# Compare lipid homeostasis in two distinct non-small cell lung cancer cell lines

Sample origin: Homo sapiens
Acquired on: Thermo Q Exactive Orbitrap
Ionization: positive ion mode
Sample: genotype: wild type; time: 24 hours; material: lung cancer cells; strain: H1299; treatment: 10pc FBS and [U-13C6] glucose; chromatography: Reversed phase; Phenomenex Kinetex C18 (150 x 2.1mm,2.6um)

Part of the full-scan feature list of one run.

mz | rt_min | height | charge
773.5987 | 12.92 | 8.1e5 | -
918.6104 | 12.92 | 5.9e5 | -
1580.1092 | 12.92 | 5.4e5 | 1
815.6436 | 12.92 | 5.2e5 | -
936.6345 | 12.92 | 4.8e5 | 1
668.6092 | 12.92 | 4.2e5 | -
663.5931 | 12.92 | 3.1e5 | -
765.5716 | 12.93 | 1.9e6 | -
655.5654 | 12.93 | 1.6e6 | 1
658.5755 | 12.93 | 1.5e6 | 1
764.5686 | 12.93 | 1.4e6 | -
763.5638 | 12.93 | 1.4e6 | -
1502.2285 | 12.93 | 1.3e6 | 1
762.5616 | 12.93 | 1.3e6 | -
779.6182 | 12.93 | 1.0e6 | 1
775.6062 | 12.93 | 1.0e6 | 1
758.5478 | 12.93 | 9.5e5 | -
774.6023 | 12.93 | 7.7e5 | -
915.5955 | 12.93 | 6.3e5 | 1
666.6029 | 12.93 | 4.8e5 | -
669.6128 | 12.93 | 4.7e5 | -
809.6218 | 12.93 | 1.6e6 | 1
657.5729 | 12.93 | 1.1e6 | -
932.6221 | 12.93 | 7.1e5 | 1
778.6162 | 12.93 | 7.0e5 | -
920.6117 | 12.93 | 6.3e5 | -
665.5999 | 12.93 | 4.6e5 | -
1512.2617 | 12.93 | 3.9e5 | -
1533.1412 | 12.93 | 3.6e5 | 1
550.2173 | 12.93 | 3.3e5 | -
765.5252 | 12.94 | 2.9e6 | -
767.5780 | 12.94 | 2.3e6 | -
766.5744 | 12.94 | 2.0e6 | -
1499.2177 | 12.94 | 1.9e6 | 1
1467.1120 | 12.94 | 1.3e6 | 1
1470.1200 | 12.94 | 1.0e6 | 1
1464.1010 | 12.94 | 9.5e5 | 1
1505.2383 | 12.94 | 8.2e5 | 1
772.5948 | 12.94 | 6.9e5 | -
817.6490 | 12.94 | 5.7e5 | -
814.6398 | 12.94 | 5.2e5 | -
816.6460 | 12.94 | 5.1e5 | -
670.6157 | 12.94 | 4.7e5 | -
819.6567 | 12.94 | 4.7e5 | -
919.6101 | 12.94 | 4.3e5 | -
667.6068 | 12.94 | 4.2e5 | -
672.6227 | 12.94 | 3.8e5 | -
776.5224 | 12.94 | 3.6e5 | -
649.6264 | 12.94 | 3.3e5 | -
777.6111 | 12.95 | 7.5e5 | -
777.5649 | 12.95 | 6.7e5 | 1
722.6481 | 12.95 | 6.3e5 | -
1537.1566 | 12.95 | 4.2e5 | -
580.5288 | 12.95 | 3.5e5 | -
769.5845 | 12.96 | 1.6e6 | -
760.5538 | 12.96 | 9.9e5 | 1
727.6641 | 12.96 | 9.0e5 | -
709.6043 | 12.96 | 6.7e5 | -
767.5314 | 12.97 | 1.9e6 | 1
717.6314 | 12.97 | 1.6e6 | 1
701.5436 | 12.97 | 1.5e6 | -
713.6191 | 12.97 | 1.4e6 | 1
766.5288 | 12.97 | 1.3e6 | -
703.5500 | 12.97 | 1.3e6 | -
725.6575 | 12.97 | 1.2e6 | -
716.6285 | 12.97 | 1.1e6 | -
771.5920 | 12.97 | 1.0e6 | -
696.5265 | 12.97 | 9.9e5 | -
704.5563 | 12.97 | 9.5e5 | -
720.6401 | 12.97 | 8.9e5 | -
707.5636 | 12.97 | 6.4e5 | 1
724.6550 | 12.97 | 6.4e5 | -
935.6322 | 12.97 | 5.1e5 | -
702.5462 | 12.98 | 1.5e6 | -
711.6119 | 12.98 | 1.1e6 | 1
721.6444 | 12.98 | 9.3e5 | -
812.6326 | 12.98 | 8.1e5 | 1
702.5874 | 12.98 | 7.4e5 | -
669.4374 | 12.98 | 6.3e5 | 2
729.6716 | 12.98 | 6.3e5 | 1
686.5566 | 12.98 | 4.2e5 | -
658.2381 | 12.98 | 3.9e5 | -
672.2856 | 12.98 | 3.0e5 | -
715.5924 | 12.98 | 3.0e5 | -
693.5164 | 12.99 | 1.8e6 | -
697.5296 | 12.99 | 7.3e5 | -
711.5779 | 12.99 | 4.9e5 | 1
814.9839 | 12.99 | 4.6e5 | 2
895.6089 | 12.99 | 3.7e5 | -
715.6254 | 12.99 | 1.6e6 | -
700.5403 | 12.99 | 1.5e6 | -
694.5203 | 12.99 | 1.3e6 | 1
728.6683 | 12.99 | 5.2e5 | -
650.6298 | 12.99 | 5.1e5 | -
663.5667 | 12.99 | 4.6e5 | -
549.4874 | 12.99 | 4.5e5 | -
639.5926 | 12.99 | 4.3e5 | -
674.2918 | 12.99 | 3.8e5 | -
710.5745 | 12.99 | 3.3e5 | -
664.5702 | 12.99 | 3.2e5 | -
